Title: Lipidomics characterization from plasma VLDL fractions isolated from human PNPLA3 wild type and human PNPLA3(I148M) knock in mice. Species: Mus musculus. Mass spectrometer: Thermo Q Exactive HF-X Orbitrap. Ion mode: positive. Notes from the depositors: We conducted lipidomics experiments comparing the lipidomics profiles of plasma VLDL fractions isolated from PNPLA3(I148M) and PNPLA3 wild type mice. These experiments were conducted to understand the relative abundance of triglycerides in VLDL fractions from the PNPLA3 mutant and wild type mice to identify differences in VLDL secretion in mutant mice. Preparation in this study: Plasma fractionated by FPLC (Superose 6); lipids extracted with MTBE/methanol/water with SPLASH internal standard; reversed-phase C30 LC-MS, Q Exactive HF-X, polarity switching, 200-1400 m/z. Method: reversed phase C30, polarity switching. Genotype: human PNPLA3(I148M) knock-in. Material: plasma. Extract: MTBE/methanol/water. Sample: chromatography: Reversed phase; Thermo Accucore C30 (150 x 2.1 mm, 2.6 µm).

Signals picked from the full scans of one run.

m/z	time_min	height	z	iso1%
354.285	23.81	1.2e5	-	-
293.209	23.82	1.7e5	-	-
235.192	23.82	1.5e5	-	-
332.149	23.82	1.5e5	-	-
706.594	23.82	1.4e5	-	-
349.283	23.82	1.4e5	-	-
216.146	23.82	1.3e5	-	-
266.173	23.84	3.6e5	-	-
257.136	23.84	2.0e5	-	-
830.710	23.84	1.7e5	-	-
335.144	23.84	1.4e5	-	-
243.019	23.84	1.4e5	-	-
801.495	23.84	1.3e5	-	-
225.207	23.84	1.3e5	-	-
309.203	23.85	1.9e5	-	-
229.105	23.85	1.9e5	-	-
875.756	23.85	1.8e5	-	-
335.978	23.85	1.5e5	-	-
969.890	23.85	1.4e5	-	-
325.260	23.85	1.3e5	-	-
339.251	23.85	1.1e5	-	-
477.478	23.87	1.6e5	-	-
288.130	23.87	1.5e5	-	-
413.324	23.87	1.5e5	-	-
420.332	23.87	1.4e5	-	-
224.150	23.87	1.3e5	-	-
277.202	23.88	1.7e5	-	-
549.482	23.88	1.3e5	-	-
740.701	23.90	1.9e5	-	-
378.321	23.90	1.7e5	-	-
309.153	23.90	1.4e5	-	-
993.069	23.90	1.2e5	-	-
283.224	23.91	3.6e5	-	-
254.161	23.91	1.5e5	-	-
245.161	23.91	1.4e5	-	-
272.155	23.93	3.8e5	-	-
210.104	23.93	1.4e5	-	-
286.134	23.93	1.3e5	-	-
362.303	23.93	1.1e5	-	-
381.340	23.94	1.5e5	-	-
282.192	23.94	1.4e5	-	-
311.256	23.95	2.1e5	-	-
453.325	23.95	1.9e5	-	-
310.112	23.95	1.7e5	-	-
341.230	23.95	1.6e5	-	-
251.125	23.95	1.6e5	-	-
288.253	23.95	1.5e5	-	-
243.171	23.95	1.3e5	-	-
714.659	23.95	1.2e5	-	-
224.159	23.95	1.1e5	-	-
252.181	23.97	1.5e5	-	-
228.146	23.97	1.5e5	-	-
361.233	23.97	1.5e5	-	-
266.223	23.97	1.3e5	-	-
1021.100	23.98	1.3e5	-	-
549.482	23.98	1.3e5	-	-
689.644	24.01	1.7e5	-	-
1071.940	24.01	1.6e5	-	-
276.157	24.01	1.6e5	-	-
293.209	24.01	1.3e5	-	-
279.106	24.03	3.7e5	-	-
761.671	24.03	3.1e5	-	-
214.180	24.03	1.7e5	-	-
270.156	24.03	1.6e5	-	-
365.155	24.03	1.4e5	-	-
815.717	24.04	1.6e5	-	-
269.211	24.04	1.3e5	-	-
798.722	24.04	1.2e5	-	-
409.312	24.06	4.0e5	-	-
293.197	24.06	1.7e5	-	-
533.541	24.06	1.7e5	-	-
638.628	24.06	1.7e5	-	-
743.678	24.06	1.4e5	-	-
242.125	24.06	1.3e5	-	-
371.102	24.06	1.3e5	-	-
1043.031	24.06	1.3e5	-	-
219.145	24.07	3.0e5	-	-
212.195	24.07	1.4e5	-	-
744.674	24.09	2.2e5	-	-
965.037	24.09	1.5e5	-	-
791.690	24.09	1.3e5	-	-
243.170	24.09	1.2e5	-	-
202.144	24.10	2.1e5	-	-
209.165	24.10	1.8e5	-	-
327.178	24.10	1.8e5	-	-
369.350	24.10	1.7e5	-	-
1127.125	24.10	1.6e5	-	-
325.260	24.10	1.6e5	-	-
225.207	24.10	1.5e5	-	-
305.157	24.10	1.3e5	-	-
284.197	24.10	1.3e5	-	-
339.251	24.10	1.2e5	-	-
369.261	24.10	1.1e5	-	-
425.287	24.12	2.7e5	-	-
667.663	24.12	1.7e5	-	-
429.319	24.12	1.6e5	-	-
499.404	24.12	1.4e5	-	-
1049.131	24.12	1.4e5	-	-
256.227	24.12	1.4e5	-	-
477.479	24.12	1.3e5	-	-
281.122	24.13	3.6e5	-	-
830.710	24.13	1.5e5	-	-
351.214	24.13	1.3e5	-	-
432.238	24.14	2.0e5	-	-
278.269	24.14	1.8e5	-	-
291.254	24.14	1.7e5	-	-
600.469	24.14	1.7e5	-	-
335.978	24.14	1.5e5	-	-
1070.059	24.17	2.8e5	-	-
469.393	24.17	1.8e5	-	-
263.187	24.17	1.6e5	-	-
264.181	24.17	1.6e5	-	-
235.191	24.17	1.4e5	-	-
430.364	24.17	1.4e5	-	-
1007.864	24.19	3.9e5	-	-
279.144	24.19	2.1e5	-	-
248.124	24.20	2.2e5	-	-
288.130	24.20	1.4e5	-	-
363.154	24.20	1.4e5	-	-
252.109	24.20	1.4e5	-	-
288.218	24.20	1.1e5	-	-
226.155	24.22	1.6e5	-	-
270.156	24.22	1.5e5	-	-
228.146	24.22	1.3e5	-	-
249.133	24.23	1.8e5	-	-
341.193	24.23	1.5e5	-	-
201.123	24.23	1.2e5	-	-
323.183	24.25	2.4e5	-	-
658.511	24.25	2.1e5	-	-
440.314	24.25	1.9e5	-	-
263.082	24.25	1.9e5	-	-
354.285	24.25	1.4e5	-	-
311.208	24.25	1.3e5	-	-
466.376	24.26	1.8e5	-	-
252.181	24.26	1.6e5	-	-
407.335	24.28	1.8e5	-	-
419.315	24.28	1.8e5	-	-
533.541	24.28	1.5e5	-	-
205.075	24.28	1.4e5	-	-
714.658	24.28	1.1e5	-	-
444.324	24.29	2.6e5	-	-
787.687	24.30	2.5e5	-	-
406.293	24.30	2.3e5	-	-
1071.062	24.30	2.2e5	-	-
571.462	24.30	2.0e5	-	-
222.135	24.30	1.9e5	-	-
378.321	24.30	1.8e5	-	-
245.136	24.30	1.8e5	-	-
875.757	24.30	1.6e5	-	-
281.233	24.30	1.6e5	-	-
293.172	24.30	1.4e5	-	-
259.140	24.32	3.0e5	-	-
1071.940	24.32	1.7e5	-	-
444.186	24.32	1.7e5	-	-
257.172	24.32	1.6e5	-	-
295.151	24.32	1.5e5	-	-
549.538	24.32	1.5e5	-	-
798.721	24.32	1.3e5	-	-
310.112	24.32	1.3e5	-	-
723.524	24.32	1.3e5	-	-
524.418	24.32	1.2e5	-	-
551.241	24.33	3.3e5	-	-
307.188	24.33	1.4e5	-	-
207.085	24.35	3.8e5	-	-
563.534	24.35	1.6e5	-	-
252.145	24.35	1.5e5	-	-
240.153	24.36	1.9e5	-	-
413.324	24.36	1.8e5	-	-
691.612	24.36	1.5e5	-	-
549.482	24.38	1.8e5	-	-
969.891	24.38	1.4e5	-	-
293.209	24.38	1.3e5	-	-
291.254	24.39	2.2e5	-	-
293.197	24.39	1.4e5	-	-
659.604	24.41	2.9e5	-	-
275.147	24.41	2.0e5	-	-
273.131	24.41	1.8e5	-	-
453.398	24.41	1.6e5	-	-
1126.122	24.42	2.2e5	-	-
452.358	24.42	2.0e5	-	-
757.693	24.42	1.7e5	-	-
706.642	24.42	1.5e5	-	-
214.180	24.42	1.4e5	-	-
1021.099	24.44	1.9e5	-	-
283.080	24.45	3.3e5	-	-
791.690	24.45	1.3e5	-	-
238.191	24.45	1.3e5	-	-
1099.093	24.47	2.2e5	-	-
212.139	24.47	1.5e5	-	-
270.156	24.47	1.5e5	-	-
725.687	24.47	1.5e5	-	-
364.306	24.47	1.5e5	-	-
357.152	24.48	1.7e5	-	-
409.372	24.48	1.6e5	-	-
239.119	24.48	1.2e5	-	-
329.157	24.49	1.8e5	-	-
332.149	24.49	1.6e5	-	-
476.307	24.49	1.4e5	-	-
349.234	24.51	1.8e5	-	-
414.269	24.52	1.8e5	-	-
